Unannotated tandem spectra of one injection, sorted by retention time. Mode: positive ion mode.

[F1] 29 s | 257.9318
dominant (>30%): 241.1383 240.1873 239.1496
intermediate (10-30%): 241.8939 230.2417 222.1230 213.0094 200.0764 191.0063 155.1705 140.0574 121.0390 99.0647 88.0335
minor (<10%): 234.9623 216.1873 135.1138 111.1167

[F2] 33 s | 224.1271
dominant (>30%): 207.2491 206.1421 165.0708
intermediate (10-30%): 209.0216 84.0934
minor (<10%): 184.0258 179.1777 178.2101 177.0377 130.9054 127.9440 124.0714 109.0053

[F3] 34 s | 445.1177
dominant (>30%): 429.2126
intermediate (10-30%): 427.0114 384.9285
minor (<10%): 437.2619 428.2213 400.9669 400.0363 362.9301 341.1523

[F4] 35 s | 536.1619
dominant (>30%): 415.0352 299.0611 281.0512 149.0448
intermediate (10-30%): 344.9758 326.9614 147.0650
minor (<10%): 473.3713 424.3349 359.0254 341.0173 252.0765 223.0643 221.0845 216.9256 204.9618 198.9703 94.8804

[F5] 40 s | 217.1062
dominant (>30%): 199.0948 175.9197 173.0749 157.0820 155.0926
intermediate (10-30%): 200.1255 147.0362 121.1324 111.0036
minor (<10%): 189.1424 175.0854 142.9500 114.0785 74.9480

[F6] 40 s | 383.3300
dominant (>30%): 366.2309 365.2956
intermediate (10-30%): 356.8917 347.3484 342.9279 338.9971 337.3369 327.0856 322.9310 305.3737 303.3017 298.7962 269.2545 219.1834 201.2422 142.0378 108.9895
minor (<10%): 123.0937

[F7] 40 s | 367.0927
dominant (>30%): 349.2192 340.2535 309.0690
intermediate (10-30%): 323.1362
minor (<10%): 350.3015 331.2626 326.0424 325.2825 310.1190 307.1598 293.8352 285.0185 280.3243 251.3087 239.2774 233.1458 183.1386 128.9872

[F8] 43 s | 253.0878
dominant (>30%): 235.1758 217.1857
intermediate (10-30%): 211.0713 207.1973 195.0804 193.0937 177.1047
minor (<10%): 183.2368 179.0759 174.9891 165.0682 133.1225 109.0719 95.0532

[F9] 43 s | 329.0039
dominant (>30%): 253.0115 250.9968
intermediate (10-30%): 311.2763 269.1470 175.0001
minor (<10%): 301.2930 266.1605 252.0153 245.0270 209.2036 185.1505 177.0842 98.9543

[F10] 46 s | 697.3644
dominant (>30%): 680.2162 679.2457 661.7919 661.0833 653.0078 339.9939
intermediate (10-30%): 685.9683 671.8326 634.9540 583.7625 564.7197 557.3300 531.6802 521.2421 486.8180 424.4510 378.2917 354.1908

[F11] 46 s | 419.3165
dominant (>30%): 402.0920 401.0181 392.9188 361.1234 358.8279 275.1376 127.0129
intermediate (10-30%): 377.1307 375.9504 374.8367 373.9940 363.2935 336.9800 335.1617 309.2646 293.3449 193.1819 149.0538

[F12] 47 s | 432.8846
dominant (>30%): 416.4083 415.1675 322.8265 320.9071
intermediate (10-30%): 396.9203 394.8968 389.7499 388.6750 373.2116 352.8138 350.9367 347.7583 344.1099 319.1415 275.1469 210.8765 208.9089 85.1172

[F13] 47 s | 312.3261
dominant (>30%): 312.3257
minor (<10%): 293.8234 271.1679 253.1910 204.0881 197.8615 128.9529

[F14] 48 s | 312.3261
dominant (>30%): 295.1014 294.2514 276.1426
intermediate (10-30%): 286.9539 272.0182 271.2274 251.2066 240.9859 239.1759 236.9856 174.9708 143.1900
minor (<10%): 289.8951 284.3353 257.1348 254.9321 244.9904 183.1746

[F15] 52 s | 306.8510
dominant (>30%): 289.1118
intermediate (10-30%): 260.9515
minor (<10%): 285.6937 277.2699 265.9157 264.9813 262.9500 249.1445 243.1172 233.0598 224.9848 224.2280 190.1350 179.1175 169.1603 166.1586 148.8831

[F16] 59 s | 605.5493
dominant (>30%): 588.6040 587.9967 561.9598 561.0630 559.8758 551.0052 545.8903 544.6960 543.8373 521.1290 511.1446 507.9682 465.1720 267.2018 265.2296
intermediate (10-30%): 596.5092 557.8227 538.1229

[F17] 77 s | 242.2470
dominant (>30%): 225.8000 225.1927 219.0262 216.0328 215.1967 214.0775 207.2333 206.1567 199.9428 197.9176 196.1451 184.9024 184.0985 183.1156 182.1524 174.1306 172.1591 143.0837

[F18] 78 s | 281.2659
dominant (>30%): 265.2902 264.2511 246.2544
intermediate (10-30%): 263.2290
minor (<10%): 245.2493 235.1955 221.2657 198.2464 165.1225 163.1037 156.1234 138.0641 123.1284 121.1437 104.9976 95.0678

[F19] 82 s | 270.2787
dominant (>30%): 253.2310 252.1384 235.2616
intermediate (10-30%): 226.1553
minor (<10%): 243.0882 228.1831 223.9839 213.0263 211.1707 184.9740 163.9876 155.0639 139.0426 136.1126 128.9591 122.9758 74.0422

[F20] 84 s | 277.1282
dominant (>30%): 260.1939 259.2288 235.2457 203.0905
intermediate (10-30%): 236.0025 232.8831 217.1732
minor (<10%): 252.7487 245.1637 241.9157 241.0616 236.8203 233.8255 221.2738 162.9139 157.0468 149.1739 137.1564

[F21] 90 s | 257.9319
dominant (>30%): 241.0483 239.8972
intermediate (10-30%): 239.0898 228.1893 223.0848 213.9182 201.0319 198.0894 147.0125 145.0196 137.0195 84.9669
minor (<10%): 235.0374 222.2043 195.1634 184.1897 130.9135 115.0264

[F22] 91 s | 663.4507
dominant (>30%): 607.3898 551.3267 495.2649
minor (<10%): 663.4525 615.5142 553.2913 455.2657 403.3519 115.0823

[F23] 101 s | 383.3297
dominant (>30%): 365.3900 323.0297
intermediate (10-30%): 366.2218 340.9726 339.0321 327.1754 281.2327 271.0813 219.2738 177.2028 159.1594
minor (<10%): 337.9530 285.0317 253.1768 221.2788 163.1882 131.1305 111.0752

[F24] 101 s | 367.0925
dominant (>30%): 349.3601 340.1851 309.0394
intermediate (10-30%): 348.6528
minor (<10%): 308.0775 307.0174 257.2568 247.2383 205.2149

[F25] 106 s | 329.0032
dominant (>30%): 252.9992 251.0297
intermediate (10-30%): 311.2988 175.0436
minor (<10%): 269.0843 255.2489 209.1696 177.0970

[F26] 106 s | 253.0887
dominant (>30%): 235.1717
intermediate (10-30%): 211.1412 207.2240 195.1236 193.1768 177.0037
minor (<10%): 236.2209 234.0782 175.0049 125.1386 113.1307 110.9987 96.9811

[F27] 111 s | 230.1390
dominant (>30%): 213.1021 212.1693 188.0980 170.0824
minor (<10%): 194.2007 189.0031 102.0290

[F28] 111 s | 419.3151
dominant (>30%): 402.0508 401.0160 393.1864 358.8979 275.1748 85.0572
intermediate (10-30%): 395.0179 384.2928 375.9422 374.8255 360.2458 329.0399 315.2325 293.2234 149.0380 141.1759 127.1451 117.0614

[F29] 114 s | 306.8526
dominant (>30%): 289.1164 248.9870
intermediate (10-30%): 288.1958 265.7739 248.0974 247.1602 245.1862 241.1632 235.2584 224.8705 219.0728 187.0216 177.0771 153.1014 148.9603 128.9261
minor (<10%): 270.1956 133.0888

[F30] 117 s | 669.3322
dominant (>30%): 660.9034 652.1947 651.0956 626.0749 622.1245 608.1226 607.0467 594.1393 587.3234 484.5101 313.3717
intermediate (10-30%): 613.0140 595.1325 584.7775 567.4354 565.7955 467.1497 340.0956

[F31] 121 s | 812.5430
dominant (>30%): 627.6534
intermediate (10-30%): 794.7303 768.4877 725.7055 605.6837 207.9685
minor (<10%): 795.4833 791.4548 728.6555 727.7529 726.7233 715.5190 714.5148 694.7865 666.6100

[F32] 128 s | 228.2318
dominant (>30%): 211.1736 210.1391 193.1483 192.2202 170.0886
intermediate (10-30%): 200.9267 175.1798 142.0807 130.1165 88.0937
minor (<10%): 202.0666 200.1462 168.0129 151.0614 116.0731 114.1165 111.1121 100.1356

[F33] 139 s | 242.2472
dominant (>30%): 225.1227 224.1307 198.0311 182.1432
intermediate (10-30%): 215.9439 206.1882 201.1630 200.1307 199.0991 102.1422
minor (<10%): 225.9965 212.0357 183.1682 178.2158 169.0310 163.9786 128.0380 105.0646

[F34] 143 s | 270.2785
dominant (>30%): 253.1869 252.2111 235.2577
intermediate (10-30%): 224.2741 212.0888 207.1346 193.1869 184.9938 183.1462 167.1554 164.1081 156.1571 139.1125 128.9995 111.1139
minor (<10%): 240.2174 184.1016 168.0055

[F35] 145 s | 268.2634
dominant (>30%): 251.2498 250.2189 233.2139
minor (<10%): 209.1386 205.2242 177.1606 164.8481 163.0877 137.1314 135.1110 128.0896 109.0326

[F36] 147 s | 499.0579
dominant (>30%): 480.9577 438.9704 366.0475
intermediate (10-30%): 482.2922 472.9094 469.6867 458.2158 456.8864 440.8668 414.0310 297.1362 277.2565 272.8491 255.1438
minor (<10%): 476.5365 453.9498 439.8498 378.9473

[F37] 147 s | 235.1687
dominant (>30%): 217.1437
intermediate (10-30%): 193.1609 189.2191
minor (<10%): 218.2575 211.9193 191.2110 177.1400 175.1805 151.0261 113.0240 109.1056

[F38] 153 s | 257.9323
dominant (>30%): 241.1458 240.1735 216.9799 215.8181 164.0850 156.0298 104.1216
intermediate (10-30%): 241.7746 223.1841 215.1036 211.1222 199.0800 197.0881 180.7875 159.0787 124.0644
minor (<10%): 231.9724 167.1218

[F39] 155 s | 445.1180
dominant (>30%): 429.1306
intermediate (10-30%): 436.9754 428.3147 427.0410
minor (<10%): 409.4865 364.9608 346.9729 341.0659

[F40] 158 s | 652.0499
dominant (>30%): 635.4761 449.0329
intermediate (10-30%): 369.1266
minor (<10%): 640.1710 634.4248 616.4471 608.3538 602.2688 554.9205 554.2084 532.1180 480.1928 328.0989

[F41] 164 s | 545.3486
dominant (>30%): 536.6472 528.0950 527.2997
intermediate (10-30%): 510.3916
minor (<10%): 537.3669 529.0106 518.8618 500.3475 489.2725 488.2734 487.5107 473.3323 443.3715 439.3446 399.2957 395.3742 386.3304 293.2220

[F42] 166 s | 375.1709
dominant (>30%): 375.1721 319.1091 263.0468

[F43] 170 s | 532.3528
dominant (>30%): 488.2994 432.2368 376.1749 375.1716
intermediate (10-30%): 431.2334
minor (<10%): 487.2958

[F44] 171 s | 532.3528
dominant (>30%): 488.3076 487.3254
intermediate (10-30%): 432.2482 431.2510

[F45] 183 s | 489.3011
dominant (>30%): 433.2739 432.3517
intermediate (10-30%): 377.2310
minor (<10%): 376.2441

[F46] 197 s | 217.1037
dominant (>30%): 200.1888 199.1473 173.1361 155.0513 139.1576 111.0220
intermediate (10-30%): 198.0896 157.1596 147.0095 134.9865 88.9065
minor (<10%): 189.1062 180.9966 161.0895 91.0309

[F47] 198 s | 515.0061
dominant (>30%): 268.9981 186.9951 104.9920

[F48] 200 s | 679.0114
dominant (>30%): 622.2412 410.1806 409.1722 268.9969 186.9961
intermediate (10-30%): 542.6142 433.2046 411.1464 352.2596 245.2539 239.9283 205.9600

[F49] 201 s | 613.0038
dominant (>30%): 531.3360
intermediate (10-30%): 555.1178
minor (<10%): 604.6541 595.5330 584.1829 580.4288 569.3257 568.0364 525.2936 357.1696 354.9891

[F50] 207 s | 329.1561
dominant (>30%): 176.0656 98.9838
intermediate (10-30%): 329.1556 255.1198 197.0782 181.0834
minor (<10%): 284.1695 255.1551 226.8860 214.0056 209.0960 197.1152 195.0998 186.9126 183.0625 174.9926 137.0572 123.0413

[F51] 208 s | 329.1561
dominant (>30%): 312.1667 311.0984 284.2088 255.1079 252.9589 251.0018 176.0090
intermediate (10-30%): 283.1617 269.1928 213.9018 197.1152 195.0714 191.0786 183.1039 181.1727 175.0027 137.0211
minor (<10%): 293.2003

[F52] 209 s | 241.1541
dominant (>30%): 223.1062
intermediate (10-30%): 224.1632 205.1677 196.1141 134.9730 89.0635
minor (<10%): 213.1607 209.1180 197.2365 195.1442 181.0861 179.1286 177.0655 133.0846 123.1182

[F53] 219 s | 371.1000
dominant (>30%): 355.0693 285.0093 266.9989 195.0359 133.0856
intermediate (10-30%): 347.8482 329.8386 281.0494 177.1119 136.0614
minor (<10%): 314.9493 216.1600 184.9275 171.1485 144.8566 136.1732 130.1112 109.9671

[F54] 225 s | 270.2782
dominant (>30%): 270.2787 136.0616
intermediate (10-30%): 137.0649
minor (<10%): 253.2272 180.1744 138.0685 138.0624

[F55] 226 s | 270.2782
dominant (>30%): 253.1912
intermediate (10-30%): 252.1903 180.1882 137.0358 135.9950
minor (<10%): 138.0806

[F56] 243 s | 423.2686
dominant (>30%): 414.2925 405.3898 365.3135 347.3373
intermediate (10-30%): 415.2455 406.2216 391.2542 379.2441 363.0574 337.2639 215.1585 213.1996 155.1286
minor (<10%): 361.2885 349.1935 331.8709 329.3383 176.0101

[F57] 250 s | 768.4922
dominant (>30%): 133.0857
intermediate (10-30%): 177.1115 143.1058 99.0798
minor (<10%): 671.0200 336.2445 273.1714 175.0954 131.0693

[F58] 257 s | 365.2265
dominant (>30%): 174.1151
intermediate (10-30%): 347.2468
minor (<10%): 348.2478

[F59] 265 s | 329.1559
dominant (>30%): 255.0996 197.0403
intermediate (10-30%): 311.2840 269.1013 252.9918 195.0579 183.0140 181.0049 136.9398 122.9524
minor (<10%): 251.0117 239.0545 237.0932 211.0828 139.0314 137.9453

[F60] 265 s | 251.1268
dominant (>30%): 251.1252 233.1168 205.1221 149.0596
intermediate (10-30%): 193.0833
minor (<10%): 241.9873 234.1470 233.1895 233.1501 150.0547 123.0804 121.1011 120.0804 117.0907

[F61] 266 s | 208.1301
dominant (>30%): 208.1306 190.1224
minor (<10%): 191.1260

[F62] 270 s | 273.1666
dominant (>30%): 256.1472 255.1919
intermediate (10-30%): 245.2735 227.2491 213.1749 201.1204 147.0801
minor (<10%): 241.2784 237.2287 231.1943 230.1970 183.1558 175.1509 173.1259 171.1614 163.1102 138.1030

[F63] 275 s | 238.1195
dominant (>30%): 221.1920 156.1160
intermediate (10-30%): 220.1657 203.1569 180.0493

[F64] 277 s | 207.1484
dominant (>30%): 189.1125 161.0481
intermediate (10-30%): 179.1459 165.0313 151.0653 149.0480 146.9921 132.9471
minor (<10%): 190.1417 171.1360 165.9978 145.0673 131.1104 125.0503 113.0515

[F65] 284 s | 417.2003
dominant (>30%): 408.8160 400.2950 399.4493 385.3924 372.2803 359.0275 357.2248 354.2924
intermediate (10-30%): 407.8753 361.2336 329.3096 308.2483 305.2118 277.0894 271.1570 225.1441 197.2219 123.0303

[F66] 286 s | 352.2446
dominant (>30%): 335.2922 334.3023
intermediate (10-30%): 324.2636 316.3814 295.2789 294.1475 289.2516 278.1987 252.2413 250.1887 224.1768 222.1888 113.0906
minor (<10%): 299.1860 293.1738 236.1958 194.1114 99.0477

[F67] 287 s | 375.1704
dominant (>30%): 375.1715 319.1088 263.0464

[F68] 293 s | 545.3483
dominant (>30%): 536.7591 528.2974 527.2422 485.2897
intermediate (10-30%): 519.3675 508.4725 501.3795 489.2501 487.3326 451.3642 413.3768 411.2905 409.1351 353.4073 278.1452 239.1163 223.2631 179.1833

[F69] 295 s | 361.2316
dominant (>30%): 343.1629
intermediate (10-30%): 344.3131 303.2414 297.2637 253.1642 252.2415 228.1957 203.1536
minor (<10%): 326.2109 317.2875 316.3767 301.2590 269.3251 259.0363 251.2025 238.1947 208.2290 197.0966

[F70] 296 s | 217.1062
dominant (>30%): 200.0835 199.1111 189.1023 175.1031 173.0868 161.0390 155.0744
intermediate (10-30%): 185.1257 176.0680 157.0788 142.1039
minor (<10%): 182.1314 159.1267 147.0604 129.0185 111.1248 87.0798 85.0516

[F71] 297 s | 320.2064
dominant (>30%): 303.2148 302.2217 285.1164 263.9984
intermediate (10-30%): 263.0634 245.2140
minor (<10%): 288.1943 284.2057 261.0627 237.2208 235.2228 227.0252 185.1682 127.0835 123.0667 113.0458 99.0031 97.0886

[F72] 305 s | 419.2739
dominant (>30%): 402.3235 401.2754 374.3107 363.2344 361.3358
intermediate (10-30%): 391.4425 387.2310 383.2140 373.2619 360.1546 359.2464 334.3218 320.2146 293.2931 274.9627 149.0284 127.0997
minor (<10%): 309.3464

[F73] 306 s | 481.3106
dominant (>30%): 463.3786 423.2955 405.2691 387.2676
intermediate (10-30%): 464.2314 421.3322 369.1852 353.3094 337.2997 215.1435 157.0402 123.0648
minor (<10%): 472.9257 446.4428 445.3840 434.3941 422.4284 181.0940

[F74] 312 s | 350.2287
dominant (>30%): 333.2888 332.2085 292.2443 224.1808 220.0794
intermediate (10-30%): 322.2747 305.2920 304.2554 287.0578 278.1952 250.1256 234.1652 210.1668 194.2203 180.1055
minor (<10%): 236.1974 233.0063 211.2013

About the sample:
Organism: Homo sapiens
Acquired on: LTQ Orbitrap Velos
Study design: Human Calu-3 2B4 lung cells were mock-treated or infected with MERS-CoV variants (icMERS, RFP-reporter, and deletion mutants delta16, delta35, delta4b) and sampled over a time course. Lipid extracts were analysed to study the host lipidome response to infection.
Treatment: MERS-CoV delta4b mutant infection
Method: lipidomics, positive mode
Time: 3 hours
Material: Calu-3 2B4 cells
Title: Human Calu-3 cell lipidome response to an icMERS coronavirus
